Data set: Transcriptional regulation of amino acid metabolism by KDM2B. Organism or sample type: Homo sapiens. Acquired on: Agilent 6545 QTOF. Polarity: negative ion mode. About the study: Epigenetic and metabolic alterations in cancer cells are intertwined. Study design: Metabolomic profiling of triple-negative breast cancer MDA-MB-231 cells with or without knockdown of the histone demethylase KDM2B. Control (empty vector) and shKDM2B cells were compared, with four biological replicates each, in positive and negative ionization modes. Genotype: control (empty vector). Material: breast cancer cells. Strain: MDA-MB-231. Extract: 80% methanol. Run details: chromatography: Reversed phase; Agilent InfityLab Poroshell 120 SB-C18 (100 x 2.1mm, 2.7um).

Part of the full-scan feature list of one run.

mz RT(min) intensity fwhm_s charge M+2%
217.8649 0.08 4.1e4 6 - -
205.8388 0.09 2.7e5 5 - -
207.8361 0.09 2.5e5 31 - -
201.8009 0.09 2.3e5 23 - -
221.8511 0.09 1.8e5 5 1 80
162.8380 0.09 1.4e5 47 - -
233.1539 0.09 1.3e5 9 1 -
193.8147 0.09 1.2e5 23 - -
180.8988 0.09 1.2e5 7 - -
164.9259 0.09 1.0e5 3 - -
209.8328 0.09 8.5e4 5 - -
215.8679 0.09 6.5e4 5 - -
225.8456 0.09 5.2e4 3 - -
136.9085 0.09 4.9e4 56 - -
335.9575 0.09 4.4e4 4 - -
337.9547 0.09 4.2e4 4 - -
220.8547 0.09 4.1e4 5 - -
265.8586 0.09 3.7e4 7 - -
127.0134 0.15 3.6e4 17 - -
165.0200 0.20 8.4e4 7 - -
174.0445 0.24 6.1e4 6 - -
174.0080 0.31 5.4e4 2 - -
164.9260 0.32 7.7e4 31 - -
163.0045 0.34 5.0e4 17 - -
174.0445 0.35 6.8e4 4 - -
225.8965 0.37 3.8e4 17 - -
151.0599 0.47 3.4e4 11 - -
106.0212 0.50 5.3e4 54 - -
237.0420 0.57 3.4e4 52 - -
135.0285 0.58 2.6e5 53 - -
162.9850 0.59 5.9e4 2 - -
219.0310 0.61 5.0e4 49 - -
189.0205 0.63 1.7e5 50 - -
151.0213 0.63 4.2e4 13 - -
117.0179 0.67 9.7e4 58 - -
225.8966 0.69 3.7e4 15 - -
163.0044 0.70 5.7e4 8 - -
127.0134 0.72 3.4e4 13 - -
188.0239 0.75 4.4e4 51 - -
205.0517 0.82 6.8e4 50 - -
197.0656 0.83 4.5e4 54 1 13
163.0044 0.83 5.0e4 3 - -
188.9065 0.83 3.7e4 10 - -
103.0386 0.86 6.1e4 7 - -
178.9769 0.95 2.9e5 3 - -
206.9721 0.95 1.9e5 3 - -
222.9839 0.95 5.8e4 5 - -
409.2668 0.95 5.3e4 5 1 -
352.2088 0.96 1.1e5 5 1 -
174.0445 0.96 8.5e4 35 - -
167.0549 0.96 3.6e4 55 - -
644.2757 0.97 1.7e5 6 1 7
626.2639 0.97 6.5e4 5 - -
209.0271 0.97 4.8e4 5 - -
320.8859 0.97 3.6e4 4 - -
164.9260 0.98 3.2e5 4 - -
234.9768 0.98 1.2e5 5 - -
166.9233 0.98 9.8e4 5 - -
138.9197 0.98 6.9e4 3 - -
140.9168 0.98 5.9e4 3 - -
163.0409 0.98 5.8e4 7 - -
278.9073 1.00 1.9e5 4 1 46
146.9598 1.00 1.4e5 3 - -
304.9080 1.00 1.2e5 4 1 28
259.0475 1.00 6.6e4 5 - -
215.8680 1.00 6.6e4 4 - -
122.9506 1.00 5.9e4 3 - -
288.0623 1.00 3.8e4 5 - -
500.9207 1.00 3.3e5 3 - -
516.8979 1.00 3.1e5 3 1 48
168.8351 1.00 2.5e5 4 - -
501.9216 1.00 2.3e5 3 - -
502.9169 1.00 2.1e5 3 1 19
312.9034 1.00 1.9e5 3 - -
172.8287 1.00 1.9e5 4 1 53
418.8938 1.00 1.4e5 3 1 -
376.9104 1.00 1.3e5 3 - -
276.9539 1.00 1.3e5 3 - -
154.9317 1.00 1.3e5 4 - -
314.8999 1.00 1.2e5 3 1 -
332.9801 1.00 1.1e5 3 - -
473.9255 1.00 1.0e5 3 - -
200.9188 1.00 1.0e5 5 - -
474.9224 1.00 9.8e4 3 - -
390.9338 1.00 9.8e4 3 - -
318.9466 1.00 9.2e4 3 1 -
322.9412 1.00 8.5e4 3 1 -
246.9604 1.00 8.4e4 3 - -
225.8965 1.00 7.4e4 4 - -
428.8807 1.00 7.3e4 2 - -
532.8743 1.00 7.2e4 3 - -
202.9177 1.00 6.8e4 4 - -
377.9118 1.00 6.3e4 3 - -
588.9033 1.00 5.1e4 3 - -
292.9295 1.00 4.4e4 3 - -
328.8799 1.00 4.2e4 3 - -
488.9021 1.00 4.2e4 3 - -
252.9008 1.00 4.2e4 3 - -
333.9808 1.00 4.1e4 3 - -
102.9871 1.01 3.0e5 3 - -
204.9660 1.01 2.6e5 5 - -
302.9694 1.01 2.6e5 3 1 -
244.9634 1.01 2.5e5 3 - -
186.9723 1.01 1.0e5 3 - -
156.9286 1.01 7.0e4 5 - -
416.9498 1.01 5.2e4 3 - -
197.9016 1.01 3.5e4 3 - -
470.9042 1.03 3.0e5 2 - -
398.9046 1.03 8.8e4 2 - -
324.9640 1.04 3.1e5 3 - -
668.8844 1.05 2.0e5 3 - -
804.8595 1.05 1.9e5 3 - -
240.9939 1.05 1.7e5 3 - -
442.8946 1.05 1.5e5 3 - -
129.9745 1.05 7.6e4 3 - -
140.9792 1.05 6.5e4 3 - -
611.8940 1.06 3.3e5 3 - -
786.8398 1.06 3.3e5 3 1 -
857.8354 1.06 3.2e5 3 1 -
653.8747 1.06 3.0e5 3 - -
925.8251 1.06 2.6e5 3 - -
974.8268 1.06 2.4e5 3 - -
782.3627 1.06 2.2e5 3 2 -
854.8273 1.06 1.8e5 3 - -
736.8699 1.06 1.7e5 3 - -
646.3907 1.06 1.6e5 3 - -
744.8588 1.06 1.5e5 3 1 -
444.9571 1.06 1.5e5 3 - -
846.8391 1.06 1.5e5 3 - -
1042.8129 1.06 1.5e5 3 - -
922.8158 1.06 1.4e5 3 - -
812.8487 1.06 1.4e5 3 - -
510.8815 1.06 1.4e5 3 - -
512.9439 1.06 1.4e5 3 - -
858.3401 1.06 1.3e5 3 2 -
872.8469 1.06 1.3e5 3 - -
971.8142 1.06 1.3e5 3 - -
880.8320 1.06 1.3e5 3 - -
585.8883 1.06 1.0e5 2 - -
578.8680 1.06 1.0e5 3 - -
580.9312 1.06 9.8e4 3 - -
669.3861 1.06 5.7e4 3 - -
827.3564 1.07 3.2e5 3 - -
623.3917 1.07 3.1e5 3 - -
951.8286 1.07 2.9e5 3 1 -
686.8962 1.07 2.9e5 3 - -
714.3751 1.07 2.7e5 3 2 -
748.3716 1.07 2.4e5 3 2 -
699.3666 1.07 2.2e5 3 2 -
1012.7933 1.07 2.1e5 3 - -
801.8481 1.07 1.9e5 3 - -
993.8141 1.07 1.9e5 2 1 -
705.8834 1.07 1.7e5 3 - -
810.8388 1.07 1.6e5 3 - -
827.8570 1.07 1.4e5 3 - -
878.8279 1.07 1.3e5 3 - -
937.8217 1.07 1.1e5 3 - -
831.8324 1.07 1.1e5 3 - -
843.8292 1.07 6.9e4 3 - -
196.9461 1.08 2.0e5 3 - -
308.9801 1.08 1.8e5 4 - -
134.9422 1.12 3.2e5 2 - -
497.6799 1.14 2.3e5 3 - -
469.6992 1.14 2.2e5 5 - -
814.3918 1.16 3.3e5 3 - -
603.5808 1.16 3.2e5 3 - -
379.7423 1.16 3.2e5 3 - -
542.6321 1.16 2.9e5 4 - -
492.6559 1.16 2.9e5 3 - -
660.5485 1.16 2.6e5 3 - -
581.5911 1.16 2.6e5 3 - -
720.4992 1.16 2.4e5 3 - -
426.7142 1.16 2.4e5 6 - -
776.4612 1.16 2.2e5 3 - -
517.6423 1.16 2.2e5 3 - -
719.4963 1.16 1.8e5 3 - -
760.4892 1.16 1.7e5 3 - -
661.5385 1.16 1.6e5 3 - -
378.7440 1.16 1.6e5 3 - -
691.5157 1.16 1.4e5 3 - -
552.6124 1.18 3.3e5 3 - -
604.5829 1.18 3.0e5 3 - -
611.5686 1.18 3.0e5 3 - -
455.6895 1.18 3.0e5 4 - -
414.7356 1.18 2.7e5 3 - -
692.4825 1.18 2.5e5 3 - -
684.5414 1.18 2.4e5 3 - -
554.6088 1.18 2.3e5 3 - -
736.4653 1.18 2.3e5 3 - -
649.5262 1.18 2.1e5 2 - -
610.5700 1.18 2.1e5 3 - -
639.5481 1.18 2.0e5 2 - -
407.7141 1.18 2.0e5 3 - -
800.4152 1.18 1.9e5 3 - -
553.6094 1.18 1.9e5 3 - -
727.4855 1.18 1.9e5 3 - -
627.5356 1.18 1.8e5 3 - -
641.5454 1.18 1.8e5 3 - -
424.7183 1.18 1.7e5 5 - -
615.5928 1.18 1.5e5 3 - -
657.5135 1.18 1.4e5 3 - -
308.8011 1.18 9.1e4 7 - -
367.7522 1.19 3.3e5 3 - -
391.9118 1.19 3.2e5 3 - -
368.7505 1.19 3.0e5 3 - -
704.5310 1.19 2.9e5 4 - -
436.8519 1.19 2.8e5 3 - -
702.5327 1.19 2.6e5 4 - -
547.6189 1.19 2.1e5 3 - -
355.8420 1.19 1.7e5 3 - -
415.7973 1.19 1.7e5 3 - -
856.4245 1.19 1.6e5 3 - -
339.7714 1.19 1.4e5 5 - -
535.6456 1.19 1.2e5 4 - -
451.8666 1.20 3.0e5 3 - -
335.9501 1.20 2.9e5 5 - -
239.9243 1.20 2.8e5 4 - -
494.8109 1.20 2.6e5 3 - -
189.9878 1.20 2.3e5 3 - -
176.0085 1.20 2.1e5 4 - -
357.8387 1.20 2.0e5 5 - -
579.7761 1.21 3.3e5 3 - -
333.9527 1.21 3.1e5 3 - -
277.9912 1.21 3.1e5 5 - -
332.9467 1.21 3.1e5 4 - -
243.0382 1.21 2.9e5 3 - -
230.8576 1.21 2.9e5 5 - -
183.0348 1.21 2.8e5 4 - -
171.0054 1.21 2.8e5 5 - -
294.0693 1.21 2.8e5 3 - -
380.9384 1.21 2.6e5 3 - -
455.9093 1.21 2.5e5 3 - -
453.9124 1.21 2.5e5 2 - -
583.8184 1.21 2.3e5 3 - -
497.8398 1.21 2.1e5 3 - -
699.7354 1.21 1.4e5 3 - -
352.0277 1.21 1.4e5 3 - -
523.8625 1.22 3.2e5 3 - -
138.9135 1.22 3.2e5 8 - -
265.0205 1.22 3.2e5 3 - -
301.9811 1.22 3.2e5 3 - -
581.8204 1.22 3.1e5 3 - -
337.0627 1.22 3.1e5 3 - -
225.0611 1.22 2.8e5 8 - -
342.8742 1.22 2.8e5 4 - -
525.8602 1.22 2.5e5 3 - -
337.9938 1.22 2.4e5 3 - -
396.9924 1.22 2.4e5 4 - -
563.8803 1.22 2.3e5 2 - -
435.0394 1.22 2.3e5 2 - -
214.0326 1.22 2.2e5 4 - -
242.0797 1.22 2.1e5 5 - -
585.8629 1.22 2.0e5 3 - -
354.0727 1.22 2.0e5 4 - -
499.8372 1.22 2.0e5 3 - -
474.7859 1.22 1.9e5 3 - -
454.9509 1.22 1.9e5 3 - -
378.0129 1.22 1.8e5 3 - -
466.7344 1.22 1.8e5 4 - -
373.0398 1.22 1.7e5 3 - -
561.8376 1.22 1.6e5 3 - -
316.0120 1.22 1.6e5 3 - -
467.9015 1.22 1.4e5 3 - -
641.7773 1.22 1.3e5 3 - -
539.8552 1.22 1.2e5 3 - -
264.8372 1.22 1.2e5 3 - -
373.9710 1.22 1.2e5 3 - -
190.9040 1.22 1.2e5 5 - -
457.9531 1.22 8.8e4 4 - -
469.9893 1.22 8.6e4 3 - -
368.7568 1.22 7.7e4 5 - -
174.0872 1.22 6.5e4 3 - -
348.8194 1.23 3.1e5 3 - -
84.9497 1.23 3.1e5 6 - -
483.9410 1.23 3.0e5 3 - -
306.9684 1.23 2.7e5 3 - -
343.0911 1.23 2.6e5 5 - -
247.0566 1.23 2.5e5 3 - -
232.9016 1.23 2.4e5 4 - -
570.7201 1.23 2.4e5 5 - -
372.8639 1.23 2.2e5 4 - -
472.7416 1.23 2.1e5 5 - -
256.8762 1.23 1.8e5 5 - -
534.7416 1.23 1.7e5 3 - -
192.9875 1.23 1.7e5 5 - -
503.8783 1.23 1.7e5 3 - -
574.7608 1.23 1.6e5 3 - -
430.8228 1.23 1.6e5 3 - -
212.0228 1.23 1.4e5 5 - -
354.8276 1.23 1.3e5 4 - -
163.0235 1.23 1.1e5 3 - -
541.9000 1.23 9.2e4 3 - -
402.0108 1.24 3.3e5 8 - -
366.0576 1.24 2.7e5 5 - -
307.1148 1.24 2.4e5 5 - -
554.8243 1.24 1.9e5 3 - -
576.8051 1.24 1.9e5 3 - -
428.0580 1.24 1.7e5 4 - -
632.7186 1.24 1.4e5 4 - -
628.6773 1.24 1.4e5 4 - -
300.0492 1.24 1.1e5 5 - -
486.0174 1.24 1.0e5 4 - -
374.8609 1.24 9.8e4 4 - -
435.9712 1.24 9.7e4 3 - -
304.9444 1.24 9.6e4 5 - -
356.1198 1.24 7.3e4 4 - -
460.6950 1.24 6.6e4 4 - -
344.0755 1.25 2.6e5 6 - -
406.0754 1.25 2.5e5 4 - -
377.0856 1.25 2.3e5 4 - -
233.0774 1.25 2.1e5 5 - -
867.9743 1.25 1.8e5 4 - -
540.4308 1.25 1.7e5 5 - -
511.4512 1.25 1.5e5 4 - -
569.4102 1.25 1.4e5 3 - -
845.9920 1.25 1.3e5 5 - -
286.9338 1.25 1.0e5 5 - -
368.0537 1.25 1.0e5 3 - -
424.0163 1.25 9.4e4 5 - -
426.0135 1.25 7.8e4 5 - -
116.0340 1.25 7.7e4 10 - -
210.9616 1.25 7.5e4 4 - -
179.0552 1.27 3.3e5 7 - -
203.0664 1.27 2.4e5 3 - -
704.0517 1.27 2.2e5 6 - -
197.0215 1.27 1.8e5 7 - -
824.0108 1.27 1.6e5 4 - -
539.4083 1.27 1.6e5 7 - -
570.4084 1.27 1.0e5 3 - -
865.9284 1.27 1.0e5 8 - -
599.3877 1.27 9.8e4 3 - -
224.9333 1.27 9.8e4 8 - -
190.0711 1.27 9.5e4 5 - -
656.0753 1.27 9.5e4 8 - -
571.4317 1.27 9.2e4 3 - -
677.0452 1.27 8.2e4 6 - -
346.0728 1.27 8.2e4 4 - -
507.4107 1.27 6.5e4 3 - -
125.9950 1.27 6.1e4 10 - -
199.0184 1.27 5.9e4 3 - -
287.0523 1.28 2.9e5 6 - -
201.8014 1.28 2.6e5 6 - -
509.4302 1.28 1.7e5 6 - -
283.0785 1.28 1.7e5 5 - -
863.9324 1.28 1.6e5 8 - -
510.4294 1.28 1.4e5 6 - -
480.4506 1.28 1.4e5 6 - -
193.8146 1.28 1.4e5 5 - -
568.3870 1.28 1.3e5 6 - -
537.3874 1.28 1.3e5 8 - -
304.0436 1.28 1.2e5 4 - -
481.4506 1.28 1.1e5 3 - -
468.7002 1.28 1.0e5 6 - -
925.9341 1.28 9.3e4 4 - -
153.8676 1.28 7.5e4 4 - -
626.6338 1.28 6.7e4 5 - -
759.1268 1.28 6.2e4 3 - -
308.9159 1.28 5.8e4 9 - -
655.0674 1.28 5.4e4 7 - -
288.9496 1.28 5.3e4 4 - -
688.5383 1.28 5.3e4 5 - -
763.9890 1.28 4.9e4 5 - -
191.0189 1.29 1.8e5 7 - -
158.8455 1.29 1.3e5 6 - -
264.9260 1.29 1.1e5 3 - -
628.5583 1.29 1.0e5 8 - -
289.0697 1.29 8.9e4 3 - -
701.9895 1.29 8.6e4 8 - -
131.0336 1.29 8.0e4 7 - -
526.6595 1.29 6.4e4 7 - -
267.9633 1.29 4.3e4 4 - -
376.0184 1.29 3.7e4 3 - -
161.0443 1.30 2.7e5 29 - -
234.9923 1.30 1.7e5 3 - -
412.7386 1.30 1.2e5 6 - -
538.3869 1.30 1.2e5 6 - -
522.9533 1.30 9.4e4 10 - -
479.4287 1.30 9.4e4 8 - -
269.0547 1.30 8.1e4 8 - -
246.9156 1.30 7.3e4 10 - -
759.9464 1.30 5.8e4 6 - -
802.9358 1.30 5.4e4 6 - -
459.9696 1.30 5.0e4 5 - -
549.3769 1.30 3.7e4 6 - -
484.6735 1.30 3.4e4 6 - -
89.0229 1.31 1.9e5 9 - -
274.1048 1.31 1.6e5 6 - -
425.0814 1.31 1.4e5 6 - -
744.9762 1.31 1.1e5 8 - -
202.0712 1.31 7.1e4 3 - -
294.9482 1.31 5.8e4 3 - -
594.3247 1.31 5.3e4 6 - -
715.9939 1.31 5.3e4 4 - -
565.3455 1.31 4.8e4 4 - -
584.6193 1.31 4.7e4 7 - -
447.0628 1.31 4.1e4 4 - -
579.3559 1.31 3.6e4 4 - -
745.9703 1.32 2.5e5 8 1 -
192.0329 1.32 2.4e5 5 - -
149.0444 1.32 2.1e5 8 - -
